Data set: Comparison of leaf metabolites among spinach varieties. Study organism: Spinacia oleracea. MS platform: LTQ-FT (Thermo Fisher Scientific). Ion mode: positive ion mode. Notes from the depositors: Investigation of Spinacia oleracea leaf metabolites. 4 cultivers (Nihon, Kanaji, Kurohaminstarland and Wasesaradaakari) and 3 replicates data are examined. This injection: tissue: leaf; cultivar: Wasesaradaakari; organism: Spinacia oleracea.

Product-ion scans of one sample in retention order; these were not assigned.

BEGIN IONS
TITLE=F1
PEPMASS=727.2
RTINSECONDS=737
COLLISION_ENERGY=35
389.1 100
551.1 16
END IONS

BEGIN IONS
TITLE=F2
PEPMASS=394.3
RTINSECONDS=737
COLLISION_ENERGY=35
132.3 49
232.1 20
247.3 14
260.3 12
262.2 25
263.1 100
268.2 42
276.4 17
292.2 30
304.2 44
307.4 24
312.0 25
313.8 16
319.3 23
328.8 21
337.3 30
348.2 14
358.3 60
365.1 12
371.8 12
376.2 39
382.4 13
END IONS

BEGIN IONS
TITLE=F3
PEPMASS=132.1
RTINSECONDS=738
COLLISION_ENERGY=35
86.2 100
END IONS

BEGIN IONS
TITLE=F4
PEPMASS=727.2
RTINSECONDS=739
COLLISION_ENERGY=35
389.1 100
551.0 16
END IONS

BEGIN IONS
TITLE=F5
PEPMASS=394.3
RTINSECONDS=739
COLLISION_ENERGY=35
132.3 95
133.1 19
197.0 19
214.2 12
246.5 12
256.7 21
263.2 38
274.3 13
292.3 11
310.3 19
312.0 21
341.8 15
344.0 23
345.2 24
350.2 18
353.0 23
358.1 19
371.0 23
376.2 100
377.3 35
384.0 19
385.4 26
END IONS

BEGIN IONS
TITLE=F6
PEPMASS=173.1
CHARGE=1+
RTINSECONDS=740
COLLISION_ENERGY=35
59.3 21
95.3 8
99.2 13
104.1 7
113.3 21
114.3 13
117.2 49
127.1 38
128.3 9
130.3 23
131.5 38
132.2 96
143.3 12
145.3 39
150.0 41
152.1 7
155.1 100
156.2 78
158.8 13
160.8 10
164.3 39
172.9 10
END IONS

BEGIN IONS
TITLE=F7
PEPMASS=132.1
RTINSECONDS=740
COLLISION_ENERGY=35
86.3 100
END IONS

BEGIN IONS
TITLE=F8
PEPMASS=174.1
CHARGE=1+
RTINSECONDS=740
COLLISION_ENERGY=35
60.4 5
77.6 5
99.0 6
114.3 50
118.2 20
128.3 99
131.3 10
132.2 30
133.2 14
143.6 22
144.3 8
145.1 9
146.2 20
151.1 6
153.1 53
156.2 100
157.0 11
158.3 5
159.9 17
162.1 5
165.0 39
END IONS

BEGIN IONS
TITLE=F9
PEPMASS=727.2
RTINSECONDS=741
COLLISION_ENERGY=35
389.1 100
551.1 15
END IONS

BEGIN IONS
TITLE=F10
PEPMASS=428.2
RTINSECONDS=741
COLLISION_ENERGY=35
132.2 100
135.2 11
185.3 5
296.7 5
END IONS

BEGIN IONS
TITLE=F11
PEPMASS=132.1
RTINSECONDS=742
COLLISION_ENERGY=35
86.3 100
END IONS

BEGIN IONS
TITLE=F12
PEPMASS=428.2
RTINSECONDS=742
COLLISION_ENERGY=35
132.2 100
135.1 12
136.2 5
185.2 5
315.1 7
END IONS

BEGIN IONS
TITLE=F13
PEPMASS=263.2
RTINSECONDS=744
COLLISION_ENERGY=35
131.6 8
132.3 35
133.2 11
175.1 8
187.4 10
189.3 20
196.5 9
202.9 13
217.1 57
218.3 33
219.3 12
221.2 12
222.0 9
231.3 18
232.1 15
233.0 8
235.2 31
239.5 8
245.1 100
245.9 29
254.3 18
256.9 11
END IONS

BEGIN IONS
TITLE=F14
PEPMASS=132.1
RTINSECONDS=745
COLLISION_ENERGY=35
86.3 100
END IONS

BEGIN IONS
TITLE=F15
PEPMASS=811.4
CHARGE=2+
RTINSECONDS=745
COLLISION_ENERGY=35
666.2 10
679.8 8
680.4 42
722.8 13
723.7 4
736.9 100
737.9 4
788.3 12
789.0 8
793.6 6
1066.4 6
1164.5 7
1165.5 13
1222.5 4
END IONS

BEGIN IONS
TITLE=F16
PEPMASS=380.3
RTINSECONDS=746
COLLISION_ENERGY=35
249.1 11
311.9 100
END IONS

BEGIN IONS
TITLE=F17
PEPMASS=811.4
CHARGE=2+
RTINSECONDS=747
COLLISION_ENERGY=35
666.1 15
666.9 5
680.0 24
680.6 37
722.8 13
723.5 6
727.7 4
728.5 5
736.8 100
737.4 29
788.3 18
788.9 5
793.5 12
994.4 4
995.4 4
1065.5 6
1066.4 7
1164.6 11
1165.5 19
1166.5 5
1222.5 8
END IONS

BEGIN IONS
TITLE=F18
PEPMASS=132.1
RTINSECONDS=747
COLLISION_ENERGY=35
86.3 100
END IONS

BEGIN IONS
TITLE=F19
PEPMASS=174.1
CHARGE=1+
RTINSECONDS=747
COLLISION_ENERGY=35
90.3 6
114.3 41
115.4 6
118.4 10
128.3 59
130.4 6
131.2 10
132.2 37
133.3 22
143.7 41
144.3 6
146.3 33
150.7 8
153.1 100
154.2 15
156.1 56
157.3 13
160.1 4
162.2 18
164.7 29
165.6 24
END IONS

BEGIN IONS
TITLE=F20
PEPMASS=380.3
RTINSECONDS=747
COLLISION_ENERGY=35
249.1 8
311.9 100
END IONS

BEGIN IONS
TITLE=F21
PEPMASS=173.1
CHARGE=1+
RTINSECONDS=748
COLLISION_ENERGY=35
59.4 16
79.3 6
95.4 5
113.3 17
114.4 7
115.1 7
117.3 20
127.1 32
128.2 15
129.3 8
130.2 19
131.4 28
132.1 100
141.7 7
143.4 16
145.1 18
150.1 14
152.5 42
155.0 65
156.2 31
161.2 10
164.1 64
END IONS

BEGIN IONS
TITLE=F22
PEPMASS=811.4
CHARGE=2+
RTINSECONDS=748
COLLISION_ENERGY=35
666.2 16
666.9 4
680.2 64
681.0 15
722.9 20
728.1 6
736.8 100
737.4 28
788.5 27
793.3 8
794.1 6
1065.5 4
1066.6 7
1164.5 10
1165.6 23
1166.7 6
1222.4 11
END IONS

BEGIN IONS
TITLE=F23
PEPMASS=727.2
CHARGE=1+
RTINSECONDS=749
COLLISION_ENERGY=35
389.1 100
551.1 18
END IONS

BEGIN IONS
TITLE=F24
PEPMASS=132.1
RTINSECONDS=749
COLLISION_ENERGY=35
86.3 100
END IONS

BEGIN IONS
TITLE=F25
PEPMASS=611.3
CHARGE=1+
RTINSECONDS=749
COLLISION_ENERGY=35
195.2 17
196.2 12
236.2 9
237.2 5
365.1 8
366.2 12
367.2 10
368.3 4
369.3 7
370.3 6
397.3 38
398.2 60
399.3 90
436.3 6
437.2 9
438.2 12
448.3 33
449.3 69
450.2 100
578.5 9
579.3 48
593.2 5
END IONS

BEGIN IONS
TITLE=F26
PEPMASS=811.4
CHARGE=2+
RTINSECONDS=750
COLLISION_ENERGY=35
666.4 13
680.2 49
680.9 17
722.7 14
723.4 5
728.1 7
736.7 100
737.5 26
788.4 22
793.2 6
794.0 7
1065.4 7
1066.5 5
1164.5 12
1165.5 18
1166.6 5
1221.7 5
1222.5 8
END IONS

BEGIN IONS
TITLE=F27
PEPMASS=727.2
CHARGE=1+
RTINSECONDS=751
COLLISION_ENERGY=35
389.1 100
551.1 17
END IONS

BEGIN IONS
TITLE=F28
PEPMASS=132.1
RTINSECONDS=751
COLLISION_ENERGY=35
86.3 100
END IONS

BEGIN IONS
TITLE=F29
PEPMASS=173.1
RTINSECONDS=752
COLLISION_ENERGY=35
59.3 18
113.2 24
114.2 7
115.2 5
116.7 11
117.4 11
127.0 26
128.4 18
129.1 8
130.1 10
131.5 43
132.3 100
136.7 7
143.1 16
145.2 30
149.9 9
150.8 7
152.5 36
155.1 70
156.2 44
164.2 57
172.8 6
END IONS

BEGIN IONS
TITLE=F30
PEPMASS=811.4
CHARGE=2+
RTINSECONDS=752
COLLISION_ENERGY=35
666.3 10
666.9 5
679.8 10
680.5 49
722.7 12
723.4 4
728.1 6
736.8 100
737.5 21
788.3 19
789.1 5
793.7 9
1065.5 5
1066.5 8
1164.5 6
1165.6 20
1166.6 5
1221.6 5
1222.6 4
END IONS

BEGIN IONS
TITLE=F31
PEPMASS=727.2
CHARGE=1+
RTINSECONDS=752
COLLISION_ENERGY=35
389.1 100
551.1 18
END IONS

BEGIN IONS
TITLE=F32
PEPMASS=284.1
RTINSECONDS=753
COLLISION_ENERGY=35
152.2 100
END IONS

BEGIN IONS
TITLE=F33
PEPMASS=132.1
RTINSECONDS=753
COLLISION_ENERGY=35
86.3 100
END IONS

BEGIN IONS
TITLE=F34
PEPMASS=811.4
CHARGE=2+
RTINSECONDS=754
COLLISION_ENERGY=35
666.1 11
680.2 46
680.9 14
722.8 12
723.4 4
728.1 4
736.9 100
738.0 6
788.5 20
793.5 11
995.5 4
1065.6 4
1066.5 4
1164.7 8
1165.5 14
1166.7 6
1222.5 8
END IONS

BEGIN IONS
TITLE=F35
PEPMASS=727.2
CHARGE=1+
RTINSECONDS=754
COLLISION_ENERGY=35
389.1 100
551.1 16
END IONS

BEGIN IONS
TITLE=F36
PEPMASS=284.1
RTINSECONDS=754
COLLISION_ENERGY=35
152.1 100
END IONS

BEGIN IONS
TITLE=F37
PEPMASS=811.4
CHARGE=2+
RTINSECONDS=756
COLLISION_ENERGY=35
666.4 20
680.2 38
680.9 15
722.9 14
727.7 4
736.3 15
737.0 100
737.9 5
788.5 17
793.5 8
995.4 4
1066.6 6
1164.8 11
1165.6 17
1166.5 7
1222.4 6
END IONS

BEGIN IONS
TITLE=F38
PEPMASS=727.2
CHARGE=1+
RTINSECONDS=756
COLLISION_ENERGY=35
389.1 100
551.1 16
END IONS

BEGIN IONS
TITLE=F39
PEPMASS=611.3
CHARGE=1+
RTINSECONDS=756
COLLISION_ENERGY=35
195.1 15
196.1 9
236.2 5
237.3 4
365.2 5
366.2 11
367.2 12
368.3 6
369.3 10
370.3 8
397.2 47
398.3 70
399.3 100
436.3 7
437.1 14
438.1 14
448.2 25
449.3 80
450.3 90
578.1 6
579.2 42
593.2 6
END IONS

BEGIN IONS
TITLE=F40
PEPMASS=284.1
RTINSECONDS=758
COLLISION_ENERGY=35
152.3 100
266.2 4
END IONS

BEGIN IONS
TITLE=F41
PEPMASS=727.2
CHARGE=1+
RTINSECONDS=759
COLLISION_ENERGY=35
389.1 100
551.2 16
END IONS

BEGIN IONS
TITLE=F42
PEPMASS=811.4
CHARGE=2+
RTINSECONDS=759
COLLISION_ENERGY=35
666.1 16
680.2 47
681.0 10
722.8 14
728.0 6
736.9 100
737.9 4
788.4 14
789.0 4
793.9 5
1065.5 4
1066.5 5
1164.6 10
1165.5 13
1166.5 4
1222.5 6
END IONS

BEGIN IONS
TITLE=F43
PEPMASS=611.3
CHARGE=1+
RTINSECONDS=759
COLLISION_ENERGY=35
195.1 10
196.2 8
197.1 4
236.2 5
237.2 6
365.3 6
366.2 8
367.3 8
368.3 7
369.2 8
370.3 6
397.2 41
398.2 65
399.3 79
437.2 9
438.3 14
448.2 22
449.2 75
450.2 100
578.7 11
579.4 32
593.5 5
END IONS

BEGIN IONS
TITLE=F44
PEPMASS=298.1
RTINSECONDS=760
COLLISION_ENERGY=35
119.2 65
166.1 8
245.1 30
262.9 60
278.3 5
280.5 100
289.1 15
END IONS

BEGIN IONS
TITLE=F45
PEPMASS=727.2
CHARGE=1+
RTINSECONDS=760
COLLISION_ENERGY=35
389.1 100
551.2 18
END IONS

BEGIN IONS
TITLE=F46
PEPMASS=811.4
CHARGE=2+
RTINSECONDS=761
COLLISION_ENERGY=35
666.1 15
680.2 52
680.9 14
722.8 11
723.5 4
728.1 7
736.8 100
737.5 31
788.5 21
793.4 7
794.1 6
995.5 4
1065.5 6
1066.6 8
1164.5 9
1165.5 18
1166.5 6
1222.5 9
END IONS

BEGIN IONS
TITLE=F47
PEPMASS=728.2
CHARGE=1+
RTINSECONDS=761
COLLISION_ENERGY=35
389.1 80
390.1 100
551.1 10
552.1 22
END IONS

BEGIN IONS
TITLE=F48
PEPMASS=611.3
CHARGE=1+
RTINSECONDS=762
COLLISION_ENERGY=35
195.2 19
196.1 7
197.1 5
236.2 9
365.3 7
366.2 16
367.2 9
368.3 8
369.3 6
370.3 11
397.2 35
398.2 85
399.3 90
437.1 11
438.2 15
448.2 24
449.3 89
450.3 100
578.2 6
579.3 55
593.2 8
594.3 8
END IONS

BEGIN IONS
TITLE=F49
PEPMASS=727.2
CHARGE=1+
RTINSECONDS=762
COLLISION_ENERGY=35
389.1 100
551.1 16
END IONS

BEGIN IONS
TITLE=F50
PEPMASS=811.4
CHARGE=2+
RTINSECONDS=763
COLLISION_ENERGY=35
665.9 6
666.6 11
671.5 4
680.3 63
722.7 15
723.5 5
736.5 31
737.1 100
788.5 24
793.4 12
1065.5 6
1066.6 8
1164.7 12
1165.5 17
1166.5 6
1221.8 4
1222.5 8
END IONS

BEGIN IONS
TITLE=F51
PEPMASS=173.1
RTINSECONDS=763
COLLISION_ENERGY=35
59.3 14
77.1 6
95.3 8
99.4 12
100.5 7
117.0 14
120.1 7
127.2 16
128.2 17
129.2 7
130.3 18
131.3 56
132.2 100
143.4 10
145.3 33
150.2 19
152.5 52
155.1 83
156.2 38
158.4 6
161.1 10
164.2 44
END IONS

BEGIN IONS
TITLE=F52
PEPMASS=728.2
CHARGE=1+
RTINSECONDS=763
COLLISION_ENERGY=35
389.1 97
390.1 100
551.1 12
552.2 21
END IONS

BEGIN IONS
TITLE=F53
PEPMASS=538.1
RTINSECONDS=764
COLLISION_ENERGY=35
231.1 7
306.0 14
317.0 6
334.0 100
409.1 61
520.0 13
END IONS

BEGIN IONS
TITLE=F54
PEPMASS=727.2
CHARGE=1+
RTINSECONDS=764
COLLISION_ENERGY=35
389.1 100
551.1 18
END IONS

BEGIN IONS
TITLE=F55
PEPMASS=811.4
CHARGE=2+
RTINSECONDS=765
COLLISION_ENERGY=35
666.2 12
679.8 8
680.5 42
723.2 12
728.0 6
736.9 100
738.0 5
788.3 16
789.1 6
793.9 7
1066.5 5
1164.5 7
1165.4 14
1166.5 5
1222.6 7
END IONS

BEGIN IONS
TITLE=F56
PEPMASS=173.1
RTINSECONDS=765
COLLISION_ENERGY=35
57.5 5
59.3 8
69.3 4
77.3 4
99.2 16
113.2 4
117.2 14
127.2 23
130.3 14
131.3 25
132.2 100
143.1 11
144.3 5
145.3 20
150.1 36
152.4 47
155.2 51
156.2 24
161.0 12
164.2 39
END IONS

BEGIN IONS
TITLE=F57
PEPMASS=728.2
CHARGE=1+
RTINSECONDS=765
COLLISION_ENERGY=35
389.1 71
390.1 100
551.2 8
552.2 20
END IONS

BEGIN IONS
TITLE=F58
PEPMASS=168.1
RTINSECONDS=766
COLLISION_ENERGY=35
151.1 100
END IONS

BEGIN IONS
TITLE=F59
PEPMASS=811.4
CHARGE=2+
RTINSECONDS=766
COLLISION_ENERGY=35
666.3 17
679.8 12
680.4 47
722.8 13
728.1 5
736.7 100
737.5 25
788.4 19
793.2 4
794.1 8
1066.5 6
1164.5 10
1165.5 14
1166.6 5
1221.6 5
1222.5 8
END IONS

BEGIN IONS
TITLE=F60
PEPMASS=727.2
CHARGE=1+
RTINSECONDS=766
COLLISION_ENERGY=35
389.1 100
551.1 18
END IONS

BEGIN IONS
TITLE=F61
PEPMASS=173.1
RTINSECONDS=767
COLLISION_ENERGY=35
59.4 8
69.4 7
99.2 10
115.1 7
117.2 13
127.2 30
128.3 10
129.1 6
130.4 21
131.4 23
132.3 100
143.2 18
145.2 13
150.1 24
151.3 7
152.0 7
152.7 21
155.1 66
156.3 37
158.6 7
164.1 35
164.8 6
END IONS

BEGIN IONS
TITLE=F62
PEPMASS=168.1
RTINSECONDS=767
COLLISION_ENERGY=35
151.1 100
END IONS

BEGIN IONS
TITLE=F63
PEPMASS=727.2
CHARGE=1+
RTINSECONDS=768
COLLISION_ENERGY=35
389.1 100
551.0 17
END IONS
